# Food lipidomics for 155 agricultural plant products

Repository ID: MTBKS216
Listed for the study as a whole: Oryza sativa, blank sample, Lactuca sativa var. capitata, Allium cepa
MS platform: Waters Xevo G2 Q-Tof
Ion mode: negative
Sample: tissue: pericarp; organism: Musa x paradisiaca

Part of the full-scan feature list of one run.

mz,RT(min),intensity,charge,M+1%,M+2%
711.394,4.91,4.7e2,-,-,-
768.558,4.91,5.0e2,-,-,-
450.346,4.91,4.5e2,-,-,-
854.611,4.91,3.7e2,1,55,-
801.535,4.91,3.0e2,-,-,-
670.547,4.91,2.1e2,-,-,-
696.463,4.92,5.3e2,-,-,-
199.806,4.92,3.8e2,-,-,-
826.546,4.92,2.6e2,-,-,-
1261.752,4.92,2.2e2,-,-,-
320.718,4.92,5.6e2,-,-,-
718.919,4.92,3.8e2,-,-,-
822.560,4.92,3.1e2,-,-,-
746.549,4.92,2.5e2,-,-,-
116.929,4.92,2.4e2,-,-,-
322.713,4.93,3.7e2,-,-,-
725.412,4.93,2.7e2,-,-,-
735.467,4.93,2.3e2,-,-,-
673.477,4.93,6.4e2,-,-,-
694.450,4.93,6.0e2,-,-,-
191.015,4.93,2.0e2,-,-,-
820.544,4.94,3.4e2,-,-,-
697.481,4.94,6.7e2,-,-,-
670.459,4.94,6.6e2,-,-,-
133.016,4.94,4.5e2,-,-,-
828.580,4.94,4.1e2,-,-,-
142.882,4.94,3.9e2,-,-,-
148.050,4.94,2.6e2,-,-,-
144.881,4.95,7.0e2,-,-,-
802.566,4.95,6.8e2,-,-,-
881.654,4.96,6.6e2,-,-,-
879.656,4.96,2.0e2,-,-,-
855.590,4.97,4.1e2,-,-,-
880.657,4.97,3.6e2,-,-,-
911.636,4.97,2.9e2,-,-,-
197.806,4.99,7.7e2,-,-,-
857.616,4.99,5.5e2,-,-,-
803.550,4.99,3.6e2,-,-,-
673.468,5.01,6.1e2,-,-,-
854.593,5.01,5.7e2,-,-,-
844.619,5.02,7.8e2,-,-,-
943.642,5.02,2.4e2,-,-,-
782.575,5.03,4.8e2,-,-,-
696.471,5.03,4.1e2,-,-,-
199.804,5.04,5.6e2,-,-,-
133.015,5.05,3.8e2,-,-,-
912.678,5.05,3.1e2,-,-,-
621.385,5.05,2.2e2,-,-,-
674.479,5.05,1.8e2,-,-,-
320.710,5.06,6.8e2,-,-,-
694.460,5.06,4.3e2,-,-,-
627.471,5.07,5.0e2,-,-,-
673.478,5.08,5.5e2,-,-,-
802.553,5.08,4.9e2,1,74,-
942.533,5.08,2.1e2,-,-,-
890.532,5.08,2.0e2,-,-,-
134.894,5.10,4.9e2,-,-,-
699.488,5.10,3.3e2,-,-,-
109.041,5.10,5.6e2,-,-,-
725.421,5.10,2.8e2,-,-,-
861.638,5.11,6.6e2,-,-,-
791.628,5.11,3.0e2,-,-,-
1032.683,5.11,1.9e2,-,-,-
324.713,5.11,1.9e2,-,-,-
671.561,5.11,4.0e2,-,-,-
121.036,5.11,3.2e2,-,-,-
107.023,5.11,2.7e2,-,-,-
673.463,5.12,8.0e2,-,-,-
800.538,5.12,3.8e2,-,-,-
647.534,5.12,2.6e2,-,-,-
106.042,5.12,2.3e2,-,-,-
767.419,5.12,2.2e2,-,-,-
646.545,5.12,5.7e2,-,-,-
802.563,5.12,4.0e2,-,-,-
734.460,5.12,2.7e2,-,-,-
725.919,5.12,2.2e2,-,-,-
790.638,5.13,5.2e2,-,-,-
219.842,5.13,3.8e2,-,-,-
768.525,5.13,3.0e2,-,-,-
926.606,5.13,2.1e2,-,-,-
656.572,5.13,7.5e2,-,-,-
654.568,5.13,5.0e2,-,-,-
644.537,5.13,4.6e2,1,58,-
322.711,5.13,3.9e2,-,-,-
122.033,5.13,3.0e2,-,-,-
896.620,5.13,2.8e2,1,58,-
732.427,5.13,6.0e2,-,-,-
655.569,5.13,4.0e2,-,-,-
121.040,5.13,3.8e2,-,-,-
648.557,5.13,3.4e2,-,-,-
199.807,5.13,3.0e2,-,-,-
106.039,5.13,2.1e2,-,-,-
670.445,5.14,7.3e2,-,-,-
673.578,5.14,7.1e2,-,-,-
159.977,5.14,4.4e2,-,-,-
865.625,5.14,3.2e2,-,-,-
672.560,5.14,3.1e2,-,-,-
102.934,5.14,2.2e2,-,-,-
850.583,5.14,2.2e2,-,-,-
870.619,5.14,3.7e2,-,-,-
699.493,5.14,3.6e2,-,-,-
134.032,5.15,5.8e2,-,-,-
723.534,5.15,5.8e2,1,58,-
854.589,5.15,3.2e2,-,-,-
601.528,5.15,2.8e2,-,-,-
866.612,5.15,2.0e2,-,-,-
109.042,5.15,5.3e2,-,-,-
855.610,5.16,4.2e2,-,-,-
123.058,5.16,1.8e2,-,-,-
627.546,5.16,5.8e2,-,-,-
599.527,5.16,5.6e2,-,-,-
849.614,5.17,3.0e2,-,-,-
673.477,5.18,5.1e2,-,-,-
723.521,5.18,4.6e2,1,48,-
609.492,5.18,3.5e2,-,-,-
221.846,5.18,2.8e2,-,-,-
846.622,5.18,7.5e2,1,54,-
870.607,5.19,6.4e2,-,-,-
136.052,5.19,5.1e2,-,-,-
322.708,5.19,4.3e2,-,-,-
698.480,5.19,3.8e2,-,-,-
699.496,5.19,3.7e2,-,-,-
958.649,5.19,2.1e2,-,-,-
144.882,5.19,5.7e2,-,-,-
320.717,5.19,4.6e2,-,-,-
860.623,5.19,4.0e2,-,-,-
133.014,5.19,3.6e2,-,-,-
142.881,5.19,3.5e2,-,-,-
769.433,5.19,3.0e2,-,-,-
195.810,5.20,7.3e2,-,-,-
718.910,5.20,1.8e2,-,-,-
873.639,5.20,6.2e2,1,52,-
299.196,5.20,5.3e2,-,-,-
847.612,5.20,4.7e2,-,-,-
848.614,5.21,6.2e2,-,-,-
875.611,5.21,3.3e2,-,-,-
893.673,5.21,3.1e2,-,-,-
124.052,5.21,2.5e2,-,-,-
756.440,5.21,2.2e2,-,-,-
990.633,5.21,4.1e2,-,-,-
148.050,5.21,3.7e2,-,-,-
130.041,5.21,2.3e2,-,-,-
849.597,5.21,2.3e2,-,-,-
146.880,5.21,2.2e2,-,-,-
735.465,5.21,2.0e2,-,-,-
946.644,5.22,3.4e2,-,-,-
877.675,5.22,2.8e2,-,-,-
691.432,5.22,2.6e2,-,-,-
830.593,5.22,2.3e2,-,-,-
802.557,5.23,6.3e2,-,-,-
940.538,5.23,4.8e2,-,-,-
867.642,5.23,2.0e2,-,-,-
954.533,5.23,1.8e2,-,-,-
938.534,5.23,6.2e2,-,-,-
696.473,5.23,3.9e2,-,-,-
824.555,5.23,2.0e2,-,-,-
857.606,5.24,6.4e2,-,-,-
991.673,5.24,3.5e2,-,-,-
893.658,5.24,2.4e2,-,-,-
943.660,5.24,2.1e2,-,-,-
854.584,5.24,1.8e2,-,-,-
1024.510,5.27,7.8e2,-,-,-
1021.516,5.27,3.0e2,-,-,-
803.566,5.27,2.3e2,-,-,-
933.678,5.27,2.3e2,-,-,-
1045.702,5.30,6.4e2,-,-,-
844.605,5.30,5.3e2,-,-,-
926.711,5.30,4.9e2,-,-,-
133.013,5.30,4.1e2,-,-,-
785.591,5.33,6.6e2,-,-,-
856.595,5.34,6.0e2,-,-,-
785.604,5.34,3.6e2,-,-,-
322.716,5.35,2.7e2,-,-,-
144.880,5.35,3.4e2,-,-,-
106.039,5.35,3.4e2,-,-,-
159.977,5.35,2.9e2,-,-,-
942.636,5.35,2.5e2,-,-,-
150.068,5.35,2.0e2,-,-,-
814.588,5.36,4.5e2,-,-,-
804.639,5.36,3.4e2,-,-,-
700.609,5.37,5.8e2,-,-,-
299.202,5.38,4.1e2,-,-,-
830.594,5.38,3.8e2,-,-,-
717.597,5.39,7.1e2,-,-,-
690.582,5.39,5.2e2,-,-,-
107.024,5.39,2.7e2,-,-,-
197.807,5.40,7.0e2,-,-,-
696.463,5.40,4.0e2,-,-,-
800.545,5.40,3.2e2,-,-,-
199.807,5.40,3.0e2,-,-,-
144.884,5.40,2.7e2,-,-,-
635.399,5.40,2.3e2,-,-,-
162.840,5.40,2.0e2,-,-,-
195.812,5.41,3.7e2,-,-,-
803.574,5.41,2.1e2,-,-,-
200.860,5.41,5.2e2,-,-,-
824.546,5.41,3.6e2,-,-,-
694.453,5.41,3.6e2,-,-,-
670.457,5.41,8.1e2,-,-,-
840.612,5.41,4.9e2,-,-,-
